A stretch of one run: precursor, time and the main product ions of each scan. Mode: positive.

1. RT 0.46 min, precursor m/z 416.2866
     Mass       int
   70.065        33
   72.081        46
   84.044         8
   84.081        34
   86.097       100
  110.071        21
  116.071        12
  129.102        67
  130.086        29
  143.118        19
  147.113        52
  158.092         8
  171.113        13
  175.119        26
  204.134         9
  246.182        12
  260.197        13
  416.290        52

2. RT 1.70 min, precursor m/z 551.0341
     Mass       int
   86.096         6
  178.947         6
  234.904         5
  238.039        10
  264.019        82
  282.028       100
  453.062        70

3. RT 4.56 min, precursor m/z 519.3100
     Mass       int
   70.066         2
   86.097         3
  130.011         2
  148.004        11
  395.254         3
  447.293        83
  448.296         8
  452.013         2
  456.417         2
  519.314       100

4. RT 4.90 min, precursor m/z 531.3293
     Mass       int
   85.029        10
   86.096        10
  216.886         6
  354.849         6
  407.107         8
  526.970         6
  531.323       100

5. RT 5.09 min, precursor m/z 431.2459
     Mass       int
   62.045         7
  176.119         8
  311.042         9
  413.231        14
  431.242       100

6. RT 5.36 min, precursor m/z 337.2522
     Mass       int
   95.086        13
  107.086         9
  119.086         9
  131.086        10
  143.086        10
  145.101        17
  171.117        10
  199.148         8
  209.133        23
  211.148        12
  225.165        12
  227.143        17
  237.164        11
  255.174        22
  293.225        10
  309.258        25
  319.242        45
  337.256       100

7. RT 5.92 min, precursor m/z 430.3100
     Mass       int
   75.027       100
   92.053        28
  109.101         5
  122.073         6
  172.952        13
  215.177         6
  315.373         6
  321.258        10
  369.902         6
  430.314        38

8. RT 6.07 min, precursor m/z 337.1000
     Mass       int
   57.070         6
   67.055         6
   81.070        11
   83.086         6
   91.054         7
   95.086        11
  104.107         9
  255.275         7
  270.963         6
  313.207        21
  317.160         6
  337.104       100

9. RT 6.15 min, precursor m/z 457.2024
     Mass       int
   62.060         3
   86.096         3
   95.086         4
  113.081         4
  136.931         8
  154.942        37
  161.131         4
  172.952       100
  190.963        36
  206.033         4
  210.968         6
  228.979         7
  241.109         3
  315.279         7
  401.178         7
  439.195        36
  457.203        99

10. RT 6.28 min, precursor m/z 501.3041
     Mass       int
  104.107        16
  141.148         4
  315.379         4
  423.863         4
  501.303       100

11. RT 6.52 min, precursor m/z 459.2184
     Mass       int
  136.931        11
  154.942        37
  172.953       100
  190.963        28
  192.958         5
  210.968         9
  212.983         2
  228.979         9
  403.195         2
  441.208        36
  442.208         5
  459.219        94

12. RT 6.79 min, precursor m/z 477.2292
     Mass       int
   81.071         4
   93.070         4
   95.085         5
  136.931         9
  137.000         8
  154.942        41
  155.011         8
  172.952        85
  190.963        24
  210.968        37
  211.034         4
  228.979        38
  250.110         4
  340.293         4
  341.236         5
  421.203         8
  459.219         8
  477.230       100

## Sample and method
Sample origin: Mus musculus
Acquired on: Q Exactive
Study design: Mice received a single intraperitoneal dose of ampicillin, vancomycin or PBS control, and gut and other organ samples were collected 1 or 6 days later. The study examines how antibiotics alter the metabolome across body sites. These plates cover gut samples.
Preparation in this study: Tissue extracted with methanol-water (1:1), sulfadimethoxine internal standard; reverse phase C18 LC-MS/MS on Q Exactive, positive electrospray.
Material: caecum
Extract: methanol-water (1:1)
Method: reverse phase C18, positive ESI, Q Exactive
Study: ABX 3D Mouse Plates 1-16
Repository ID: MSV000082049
